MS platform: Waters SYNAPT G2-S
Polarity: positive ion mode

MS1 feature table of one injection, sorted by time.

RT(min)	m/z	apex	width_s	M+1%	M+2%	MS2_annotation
2.66	425.141	2.2e3	17	-	-
2.66	220.097	1.9e3	61	-	-
2.74	235.169	2.6e4	13	-	-
2.74	237.073	1.1e4	17	-	-
2.74	451.193	1.1e4	17	-	-
2.74	429.211	7.7e3	13	-	-
2.74	176.071	7.0e3	17	-	-
2.74	177.127	6.8e3	17	-	-
2.74	163.007	4.0e3	17	-	-
2.74	133.102	2.8e3	17	-	-
2.74	253.179	2.6e3	13	-	-
2.74	330.227	2.5e3	13	-	-
2.74	105.070	2.3e3	17	-	-
2.74	133.065	2.2e3	17	-	-
2.74	207.138	2.2e3	33	-	-
2.74	193.122	2.1e3	25	-	-
2.74	119.086	1.8e3	45	-	-
2.79	199.021	3.3e4	13	-	-
2.79	148.076	6.7e3	17	-	-
2.79	226.105	4.5e3	17	-	-
2.79	217.159	3.9e3	32	-	-
2.79	181.011	3.8e3	20	-	-
2.79	109.065	3.5e3	20	-	-
2.79	206.079	3.3e3	28	-	-
2.79	328.212	3.2e3	20	-	-
2.79	317.120	2.7e3	33	-	-
2.79	249.075	2.1e3	21	-	-
2.79	121.065	1.8e3	17	-	-
2.79	145.065	1.5e3	28	-	-
2.87	121.029	1.8e4	24	-	-
2.87	305.186	4.2e3	15	-	-
2.87	191.070	3.8e3	33	-	-
2.87	197.080	2.7e3	20	-	-
2.87	483.145	1.6e3	20	-	-
2.87	186.112	1.6e3	28	-	-
2.87	249.110	1.4e3	28	-	-
2.93	272.186	7.8e4	17	-	-
2.93	279.131	4.8e4	25	-	-
2.93	344.207	9.9e3	17	-	-
2.93	130.050	7.9e3	17	-	-
2.93	240.123	7.3e3	20	-	-
2.93	137.060	7.1e3	17	-	-
2.93	427.193	3.7e3	17	-	-
2.93	129.066	2.7e3	25	-	-
2.93	175.148	2.3e3	20	-	-
2.93	471.219	1.9e3	37	37	-
2.93	219.103	1.6e3	24	-	-
2.93	235.095	1.5e3	20	-	-
2.99	321.149	1.4e4	20	-	-
2.99	399.125	9.1e3	15	-	-
2.99	239.089	6.7e3	15	-	-
2.99	223.094	4.0e3	15	-	-
2.99	311.182	1.5e3	23	-	-
3.07	151.076	3.2e3	37	-	-
3.07	265.106	2.3e3	25	-	-
3.13	345.152	4.7e3	40	-	-
3.13	425.140	2.7e3	20	-	-
3.13	481.216	2.4e3	23	-	-
3.13	304.155	1.8e3	45	-	-
3.13	467.186	1.6e3	32	-	-
3.21	291.131	4.9e3	20	-	-
3.21	269.149	3.6e3	12	-	-
3.21	248.090	2.3e3	16	-	-
3.21	107.050	2.2e3	25	-	-
3.21	247.133	2.0e3	21	-	-
3.21	287.146	1.5e3	36	-	-
3.26	188.071	5.1e3	28	-	-
3.26	130.065	3.8e3	16	-	-
3.26	118.066	3.3e3	16	-	-
3.26	273.167	2.5e3	16	-	-
3.26	387.162	1.8e3	12	-	-
3.26	146.060	1.7e3	20	-	-
3.34	686.061	2.9e3	25	35	78
3.34	472.036	2.0e3	25	-	-
3.34	488.051	1.6e3	28	-	-
3.34	199.021	1.5e3	15	-	-
3.40	203.070	2.1e3	20	-	-
3.40	135.044	1.5e3	16	-	-
3.46	221.079	9.0e3	15	-	-
3.46	346.222	4.7e3	20	-	-
3.46	135.081	4.1e3	20	-	-
3.46	237.043	4.0e3	20	-	-
3.46	411.199	3.6e3	12	-	-
3.46	235.169	2.3e3	20	-	-
3.46	136.076	2.2e3	20	-	-
3.54	462.233	4.5e3	23	26	-
3.54	225.110	3.1e3	20	-	-
3.60	385.147	7.9e3	28	24	-
3.60	115.055	6.5e3	16	-	-
3.60	332.243	2.3e3	16	-	-
3.60	267.121	1.6e3	28	-	-
3.67	151.075	1.7e3	16	-	-
3.67	146.060	1.5e3	25	-	-
3.73	483.146	5.2e3	25	27	-
3.73	302.196	2.7e3	20	-	-
3.73	130.066	2.6e3	16	-	-
3.73	207.102	2.2e3	20	-	-
3.81	131.050	4.4e4	12	-	-
3.81	383.130	1.0e4	15	17	-
3.81	486.014	3.6e3	23	-	-
3.81	118.066	3.5e3	15	-	-
3.81	504.024	3.0e3	23	-	-
3.81	343.138	1.4e3	12	-	-
3.87	185.115	9.3e3	16	-	-
3.87	449.141	8.9e3	12	-	-
3.87	233.117	3.4e3	16	-	-
3.87	425.144	2.8e3	25	-	-
3.87	481.130	1.8e3	20	-	-
3.87	251.126	1.8e3	41	-	-
3.87	407.130	1.6e3	64	-	-
3.93	191.143	1.7e3	44	-	-
3.93	199.181	1.5e3	20	-	-
4.00	399.160	1.4e3	20	-	-
4.06	504.042	3.5e4	13	-	-
4.06	486.032	2.2e4	13	20	65
4.06	506.041	1.9e4	13	22	20
4.06	526.025	1.7e4	16	21	63
4.06	502.029	1.5e4	13	40	-
4.06	524.011	1.1e4	16	21	52
4.06	246.031	1.0e4	16	-	-
4.06	484.018	1.0e4	16	27	49
4.06	310.003	7.9e3	20	-	-
4.06	307.987	6.1e3	20	20	62
4.06	247.038	6.1e3	20	-	-
4.06	312.000	4.7e3	16	-	-
4.06	248.028	3.6e3	16	-	-
4.06	265.105	1.9e3	28	-	-
4.06	249.035	1.9e3	20	-	-
4.06	530.021	1.8e3	28	-	-
4.14	330.010	6.7e3	20	-	-
4.14	161.060	3.7e3	20	-	-
4.14	182.059	2.3e3	21	-	-
4.14	227.059	2.3e3	23	-	-
4.14	282.008	2.2e3	12	-	-
4.14	197.129	2.1e3	16	-	-
4.14	133.065	2.0e3	20	-	-
4.14	151.076	1.6e3	28	-	-
4.28	130.066	5.2e4	20	-	-
4.28	176.071	1.2e4	28	-	-
4.28	409.146	2.1e3	20	-	-
4.33	271.165	1.3e5	12	13	-
4.33	130.050	2.6e4	12	-	-
4.33	254.139	1.7e4	12	-	-
4.33	147.077	1.3e4	12	-	-
4.33	125.096	1.0e4	12	-	-
4.33	315.128	5.7e3	20	-	-
4.33	295.151	4.2e3	15	-	-
4.33	328.211	3.5e3	12	-	-
4.33	303.195	3.4e3	20	-	-
4.33	267.120	2.8e3	25	-	-
4.33	285.184	2.6e3	16	16	-
4.33	265.121	2.3e3	16	-	-
4.33	686.062	1.7e3	36	27	71
4.39	369.151	8.2e5	12	14	2	C16H26NaO8+
4.39	293.146	2.8e5	15	-	-
4.39	311.148	8.5e4	16	16	3	C16H23O6+
4.39	385.123	3.0e4	20	-	-
4.39	429.172	2.5e4	16	-	-
4.39	135.117	2.4e4	12	10	-
4.39	265.143	2.3e4	25	-	-
4.39	107.086	1.7e4	12	-	-
4.39	153.128	1.5e4	16	-	-
4.39	247.132	1.2e4	12	-	-
4.39	193.120	1.1e4	23	-	-
4.39	275.127	9.3e3	16	14	-
4.39	283.154	9.2e3	16	-	-
4.39	400.081	9.2e3	31	-	-
4.39	272.072	5.7e3	32	-	-
4.39	329.159	5.7e3	16	-	-
4.39	431.121	4.9e3	31	-	-
4.39	231.137	4.6e3	23	-	-
4.39	445.147	4.5e3	25	-	-
4.39	249.148	3.7e3	20	-	-
4.39	118.065	3.3e3	12	-	-
4.39	229.122	3.2e3	25	-	-
4.39	123.081	3.2e3	25	15	-
4.39	403.089	3.0e3	20	-	-
4.39	105.070	2.7e3	15	-	-
4.39	219.138	2.7e3	28	-	-
4.39	141.019	2.6e3	16	-	-
4.39	172.976	2.5e3	28	-	-
4.39	460.112	2.2e3	20	-	-
4.39	199.075	2.1e3	28	-	-
4.39	149.133	2.1e3	28	-	-
4.39	165.127	2.1e3	12	-	-
4.39	177.127	2.1e3	15	-	-
4.39	223.132	2.0e3	43	-	-
4.39	205.123	2.0e3	15	-	-
4.39	171.080	1.9e3	28	-	-
4.39	163.112	1.9e3	25	-	-
4.39	201.127	1.8e3	28	-	-
4.39	184.558	1.8e3	25	-	-
4.39	147.117	1.8e3	28	-	-
4.39	159.117	1.7e3	20	-	-
4.39	119.086	1.7e3	15	-	-
4.39	145.102	1.5e3	23	-	-
4.39	199.022	1.5e3	28	-	-
4.39	195.138	1.5e3	16	-	-
4.47	253.142	1.7e3	28	-	-
4.53	223.072	2.6e3	16	-	-
